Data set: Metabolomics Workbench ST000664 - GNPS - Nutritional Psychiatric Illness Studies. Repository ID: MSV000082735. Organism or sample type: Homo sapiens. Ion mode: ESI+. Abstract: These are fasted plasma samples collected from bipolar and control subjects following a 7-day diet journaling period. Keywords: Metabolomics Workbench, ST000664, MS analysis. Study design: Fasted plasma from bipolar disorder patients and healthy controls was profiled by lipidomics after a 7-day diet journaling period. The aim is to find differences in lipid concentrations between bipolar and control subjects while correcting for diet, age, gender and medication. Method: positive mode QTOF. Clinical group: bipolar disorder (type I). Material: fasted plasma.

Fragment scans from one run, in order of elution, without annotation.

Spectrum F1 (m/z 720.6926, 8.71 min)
strong (>30%): 720.6946
medium (5-30%): 59.0627 579.5272 635.5508
weak (<5%): 97.0802 184.0739 266.2902 369.3562 635.4863 635.5984 644.6216 644.6470 644.6665 658.5113

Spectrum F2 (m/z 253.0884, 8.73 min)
strong (>30%): 59.0633 116.9686 195.0364
medium (5-30%): 134.9791 253.0905
weak (<5%): 88.9378 152.9889

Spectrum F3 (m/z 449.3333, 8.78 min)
strong (>30%): 59.0634 195.0343 419.3076 449.3399
medium (5-30%): 116.9668 253.0917 368.3398
weak (<5%): 196.0377 197.0434

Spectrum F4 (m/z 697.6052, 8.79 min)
strong (>30%): 369.3498 370.3541 697.6049
medium (5-30%): 59.0629 293.2116 294.2130 311.2206 582.5467 680.5682
weak (<5%): 175.1466 243.2073 312.2263 580.5412

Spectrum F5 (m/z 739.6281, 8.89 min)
strong (>30%): 412.2292 413.2425 608.5607 679.5062 721.5289 739.6294
medium (5-30%): 59.0625 114.0916 115.0916 115.1000 338.1961 338.2110 339.2045 357.2074 473.2610 721.4965

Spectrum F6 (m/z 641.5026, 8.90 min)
strong (>30%): 607.5659
medium (5-30%): 195.0351 253.0921 339.2871 341.3019 342.3070 371.0615 606.5475 606.5694 623.6377
weak (<5%): 565.0726 605.5511 607.6120 625.5692

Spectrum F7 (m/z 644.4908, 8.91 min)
strong (>30%): 609.5707
medium (5-30%): 341.3061 342.3104 343.3128 607.5673 608.5702
weak (<5%): 627.5827

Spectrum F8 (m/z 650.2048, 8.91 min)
strong (>30%): 264.2691 632.6318
medium (5-30%): 282.2784 609.5723 614.6238
weak (<5%): 252.2682 278.2827 342.3098

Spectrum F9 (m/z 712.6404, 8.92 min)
strong (>30%): 88.0772 712.6448
weak (<5%): 88.1045 694.6784 695.5529

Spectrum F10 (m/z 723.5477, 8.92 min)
strong (>30%): 663.5215 723.5438
medium (5-30%): 323.2269 341.2375
weak (<5%): 379.2521 397.2682 607.4957 681.5356 706.5093

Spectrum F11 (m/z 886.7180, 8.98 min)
strong (>30%): 237.0829 851.7112
medium (5-30%): 195.0356 575.5034 589.4806 599.5033 828.6816 869.7112
weak (<5%): 261.1083 571.4683 587.4653 591.4927 595.4727 597.4857

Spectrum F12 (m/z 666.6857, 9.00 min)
strong (>30%): 666.6849
medium (5-30%): 59.0626 369.3515 648.6528
weak (<5%): 264.2695 268.2995 298.3115 340.3593 367.3237 473.1454 590.6370 607.5613 607.5830 608.5649 608.6382 630.6142 631.5166 631.5747 648.5930 649.5719 664.5474

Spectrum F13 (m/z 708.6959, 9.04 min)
strong (>30%): 708.6951
medium (5-30%): 59.0629 435.3438 549.4863
weak (<5%): 264.2665 407.3051 409.3305 411.3450 437.3596 463.3779 521.4494 575.5040 603.5266 609.6435 632.6301 648.5529 649.5665 650.6420 691.5948

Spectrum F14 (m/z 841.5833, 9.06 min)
strong (>30%): 217.0178 647.5570 841.5839

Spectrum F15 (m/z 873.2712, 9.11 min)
strong (>30%): 873.2661
medium (5-30%): 59.0625 184.0728
weak (<5%): 195.0352 647.5591 815.6877 870.4332

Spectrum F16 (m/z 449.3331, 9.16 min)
strong (>30%): 59.0631 449.3393
medium (5-30%): 195.0354 196.0380 197.0403 253.0966 255.0887 362.8927 431.0164
weak (<5%): 195.0509 345.0202

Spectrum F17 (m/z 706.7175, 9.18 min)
strong (>30%): 369.3533 706.7145
medium (5-30%): 59.0630 161.1346 303.2328 339.2885 367.3325 629.5310 647.5573 648.5732 671.5657 671.5956 689.6099
weak (<5%): 407.3564 689.5872

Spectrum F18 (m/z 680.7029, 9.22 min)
strong (>30%): 663.4527 680.7018
medium (5-30%): 59.0628 367.3352 369.3514 495.2614 551.3282 607.3895
weak (<5%): 365.3210 383.3294 621.0443 622.6461 645.5612 662.6642

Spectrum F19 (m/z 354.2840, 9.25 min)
strong (>30%): 103.0760 175.1319 354.2836
medium (5-30%): 59.0525 87.0454 163.1283 232.9886 233.9850 337.2541
weak (<5%): 119.0671 146.8750 148.8839 195.0443 294.0049

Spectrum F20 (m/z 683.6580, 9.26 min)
strong (>30%): 59.0627 360.3521 369.3519 370.3551 640.6284 648.5807
medium (5-30%): 297.2452 367.3383 368.3377 384.3187 385.3365 681.4310
weak (<5%): 161.1326 638.5508

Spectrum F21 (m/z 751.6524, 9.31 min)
strong (>30%): 691.5483 751.6539
medium (5-30%): 59.0623 323.2267 351.2580
weak (<5%): 341.2380 369.2709 379.2744 379.3033 407.2954 425.3086 557.3694 635.5383 733.7122

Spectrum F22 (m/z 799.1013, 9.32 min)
strong (>30%): 217.0181 411.0462
medium (5-30%): 605.0752 799.1070
weak (<5%): 393.0393 587.0673

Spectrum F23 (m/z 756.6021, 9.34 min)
strong (>30%): 756.6081
medium (5-30%): 337.2424 696.5884
weak (<5%): 100.1139 184.0733 355.2518 397.2944 416.3146

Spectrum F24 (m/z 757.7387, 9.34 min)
strong (>30%): 675.5905 697.5900 757.7443
medium (5-30%): 100.1133 337.2442 338.2434
weak (<5%): 83.0876 184.0771 355.2531 356.2575 417.3071

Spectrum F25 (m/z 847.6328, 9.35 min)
strong (>30%): 195.0362 847.6390
medium (5-30%): 680.6159
weak (<5%): 59.0621 116.9677 574.4843 680.6351

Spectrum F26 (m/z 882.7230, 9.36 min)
strong (>30%): 882.7180
medium (5-30%): 571.4708 573.4913 778.5988 865.6961
weak (<5%): 184.0745 337.2729 419.2399 549.4839 575.5039 585.4641 587.4854 597.4780 599.4966 623.4984 688.5380 688.5706 762.6254 778.5482 824.6754 847.6788 879.9069

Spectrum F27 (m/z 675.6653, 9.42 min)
strong (>30%): 640.6291
medium (5-30%): 360.3533 675.6639

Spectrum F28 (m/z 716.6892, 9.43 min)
strong (>30%): 716.6930
medium (5-30%): 59.0633
weak (<5%): 356.9724 369.3539 411.3702 681.5792 699.6003 714.4084

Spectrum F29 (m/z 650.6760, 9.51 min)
strong (>30%): 650.6802
medium (5-30%): 268.2983 282.3158 368.3889 632.6661
weak (<5%): 264.2730 282.2757 296.3297 300.3312 354.3761 614.6282

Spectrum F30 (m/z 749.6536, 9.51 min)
strong (>30%): 749.6539
medium (5-30%): 59.0629 184.0735 632.6771
weak (<5%): 82.9454 111.0968 521.4952 650.6666

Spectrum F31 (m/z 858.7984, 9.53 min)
strong (>30%): 547.4713 549.4861 575.5045 841.6965
medium (5-30%): 59.0630 184.0731 195.0359 587.4620 599.5074 763.5143 823.6701
weak (<5%): 313.2721 585.4645 601.5143 613.4680

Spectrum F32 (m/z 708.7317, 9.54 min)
strong (>30%): 708.7377
medium (5-30%): 59.0618 367.3341 369.3525 411.3636 673.6017
weak (<5%): 111.1186 233.2270 370.3504 370.3824 371.3568 385.3390 593.5076 603.5458 673.5679 690.6802

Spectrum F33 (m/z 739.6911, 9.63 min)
strong (>30%): 739.6828
medium (5-30%): 59.0628 439.3796 440.3817 465.3929 466.3961 578.5194
weak (<5%): 397.3631 467.4132 468.4085 493.4137 494.4271 496.4388 521.4520 522.4578 523.4789 524.4735 549.4785 550.4897 552.5067 606.5543 663.6221

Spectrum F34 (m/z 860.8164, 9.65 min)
strong (>30%): 601.5167 860.8115
medium (5-30%): 547.4731 573.4878 575.5027 603.5300 843.7010
weak (<5%): 195.0359 549.4847 561.4467

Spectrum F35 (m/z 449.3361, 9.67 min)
strong (>30%): 59.0623 449.3410
medium (5-30%): 195.0348 197.0459 253.0850 255.1017 328.9812 345.0216 391.0760 414.3332
weak (<5%): 116.9668 255.0145

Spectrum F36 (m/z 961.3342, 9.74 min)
strong (>30%): 649.5143 961.3425
medium (5-30%): 59.0623 650.5470 872.6756 926.7701

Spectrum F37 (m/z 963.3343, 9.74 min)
strong (>30%): 963.3274
medium (5-30%): 769.6147 769.6440
weak (<5%): 59.0613 59.0686 60.0700 217.0163 945.9233 946.6353

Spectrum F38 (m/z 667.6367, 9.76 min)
strong (>30%): 667.6301
medium (5-30%): 59.0623 369.3535 370.3557 632.5681
weak (<5%): 325.3003 325.3245 368.3405 368.3550 370.3432

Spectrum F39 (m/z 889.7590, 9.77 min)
strong (>30%): 577.5128 889.7555
medium (5-30%): 521.4556 576.5073 578.5120 872.7393
weak (<5%): 195.0349 517.4352 519.4427 545.4578 571.4765 573.4817 575.4982 599.4977 599.5303 602.5080 604.5388 615.4960 616.4863 854.7344 872.6978 872.7715

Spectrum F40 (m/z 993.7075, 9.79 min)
strong (>30%): 195.0363 993.7087
weak (<5%): 116.9673 847.6620

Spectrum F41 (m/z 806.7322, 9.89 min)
strong (>30%): 184.0735 506.4291 507.4253 508.4487 533.4523 535.4630 548.4745 576.4941 577.5037 604.5333 605.5377 747.4918 788.7753 797.6561
medium (5-30%): 511.4709 522.5193 534.4567 547.4697 549.4803 576.5148 623.4979 797.6807

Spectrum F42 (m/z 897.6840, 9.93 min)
strong (>30%): 598.4907 599.4919 600.4998 601.5110 602.5135 880.7344
medium (5-30%): 59.0624 338.2821 596.4719 597.4833 604.5259 626.5038 862.7112 879.7283
weak (<5%): 339.2840 575.4857

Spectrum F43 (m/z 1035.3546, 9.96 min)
strong (>30%): 1035.3639
medium (5-30%): 59.0617 975.7021
weak (<5%): 195.0420 196.0339 237.0817 798.6549 798.6808 824.6895 841.6301 849.7237 950.7173 975.6343

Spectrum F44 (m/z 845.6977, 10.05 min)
strong (>30%): 546.4600 547.4723 548.4752 549.4871 550.4904 571.4723 572.4752 573.4869 574.4900 600.5065 828.7119
medium (5-30%): 261.2223 262.2259 311.2589 545.4563 575.5020 576.5065 599.5027 601.5177 602.5221 810.7031 843.0187

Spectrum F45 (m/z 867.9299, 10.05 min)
strong (>30%): 546.4640 547.4698 548.4763 549.4885 550.4915 571.4678 572.4771 573.4959 574.4928 576.5051 600.5113
medium (5-30%): 313.2730 523.4666 545.4653 573.4740 574.4731 578.5193 580.5490 595.4549 599.5142 602.5084 828.7225

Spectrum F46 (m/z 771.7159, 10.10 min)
strong (>30%): 497.4479 771.7162
medium (5-30%): 496.4452 498.4503 524.4764 525.4747 526.4812 552.5040 553.5064 554.5120
weak (<5%): 469.4112 470.4236 495.4415 523.4695 551.5025

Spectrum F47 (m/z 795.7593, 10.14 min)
strong (>30%): 495.4410 496.4441 521.4563 522.4594 524.4750 549.4875 550.4910 578.5214
medium (5-30%): 523.4714 551.5034 552.5067 577.5193
weak (<5%): 778.6998 793.1635

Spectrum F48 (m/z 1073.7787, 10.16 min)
strong (>30%): 195.0366 1073.7678
weak (<5%): 116.9688

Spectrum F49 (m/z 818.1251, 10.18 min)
strong (>30%): 184.0745 518.5356 520.5452 521.4619 545.4596 547.4815 551.5110 800.7799
medium (5-30%): 517.4504 519.4454 520.5226 521.4418 523.4758 538.5583 551.4803 573.4779 573.5074 575.5046 577.5123 760.5798 800.5554 801.6799

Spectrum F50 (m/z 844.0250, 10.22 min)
strong (>30%): 545.4564 571.4671 577.5156
medium (5-30%): 313.2776 522.4520 523.4631 523.4795 544.5594 546.4417 547.4517 547.4809 549.4830 549.4983 551.4991 573.4613 573.4899 575.5161 587.4583 599.5100 826.7274 827.6951 827.7175

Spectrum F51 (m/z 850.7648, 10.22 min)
strong (>30%): 850.7672
medium (5-30%): 549.4806 550.4833 551.4927 552.4973 553.5015 575.4943 576.4981 577.5052 578.5124 579.5170
weak (<5%): 59.0634 548.4819 554.5228 574.4906 602.5194 603.5269 604.5291 605.5326 799.6431 815.6720 833.7391

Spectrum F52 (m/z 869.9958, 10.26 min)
strong (>30%): 549.4850 551.5006 573.4900 597.4938 599.5031
medium (5-30%): 203.1780 313.2736 521.4598 523.4725 535.4731 563.5064 571.4547 572.4741 574.4911 575.4999 578.5346 625.5191 643.5201 811.5706 835.7090 852.7177 853.7033

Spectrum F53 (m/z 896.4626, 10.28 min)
strong (>30%): 551.5032 575.5027 577.5179 623.5021 879.7403
medium (5-30%): 269.2271 287.2366 313.2745 549.4861 597.4865 599.5015 625.5164
weak (<5%): 203.1802 311.2429 337.2738 339.2899 601.5189 861.7344 893.8928

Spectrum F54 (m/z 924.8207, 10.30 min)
strong (>30%): 576.5056 577.5112 578.5206 579.5235 601.5167 602.5208 603.5246 625.5129 627.5312 650.5198 651.5221 907.7663
medium (5-30%): 429.3728 575.5014 599.5020 604.5389 605.5410 623.5000 624.5042 626.5206 629.5434 889.7556

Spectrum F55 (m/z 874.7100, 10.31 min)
strong (>30%): 574.4907 575.4979 576.5052 577.5097 578.5216 579.5247 600.5061 601.5096 857.7485
medium (5-30%): 261.2222 573.4865 599.5028 602.5220 603.5255 839.7376 871.9605
weak (<5%): 262.2254 263.2364 264.2413 313.2748 314.2779 856.7429

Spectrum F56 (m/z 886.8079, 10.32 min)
strong (>30%): 587.5016 589.5173 601.5175
medium (5-30%): 599.5017 606.6147 868.8400 869.7562
weak (<5%): 591.5342 603.5356 615.5334 851.7479

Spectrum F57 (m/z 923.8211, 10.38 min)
strong (>30%): 577.5190 578.5228 624.5060 650.5208
medium (5-30%): 311.2381 575.5020 576.5070 602.5211 623.5027 649.5186 906.7603
weak (<5%): 293.2270 312.2415 313.2742 601.5201 626.5223

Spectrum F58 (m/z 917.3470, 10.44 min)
strong (>30%): 612.8839 613.8914 917.3428
medium (5-30%): 611.8785 614.8932

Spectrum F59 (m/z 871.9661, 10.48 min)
strong (>30%): 572.5740 574.4900 575.5023 598.4899 599.4977 600.5029 854.7110
medium (5-30%): 203.1793 250.2529 550.4977 551.4913 573.4955 574.5842 574.6070 576.5007 576.5275 577.5274 598.5846 600.6000 601.5250 813.6846 854.7379

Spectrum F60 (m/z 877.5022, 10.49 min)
strong (>30%): 576.5076 577.5116 578.5187 579.5258 580.5280 602.5222 603.5262 604.5303
medium (5-30%): 575.5003 601.5154 605.5410 606.5430 860.7678
weak (<5%): 265.2514 859.7631

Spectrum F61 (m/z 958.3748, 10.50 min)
strong (>30%): 958.3703
medium (5-30%): 59.0634
weak (<5%): 100.1132 601.5246 883.7615

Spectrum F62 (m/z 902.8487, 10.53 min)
strong (>30%): 601.5157 602.5217 603.5259 604.5369 605.5403 885.7798
medium (5-30%): 577.5143 578.5219 579.5259 599.5005 600.5073 606.5546 607.5549 628.5375 629.5425 867.7681 899.9057
weak (<5%): 339.2886 627.5325

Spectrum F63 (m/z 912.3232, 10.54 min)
strong (>30%): 912.3136
medium (5-30%): 591.5344 607.8511 608.8596 609.8660 610.8711 611.8783 612.8843 894.8654 905.7595
weak (<5%): 264.2681 287.2386 565.5173 606.8398 611.5110 613.5190 613.8909 614.6212 625.5074 627.5291 639.5323 895.7712
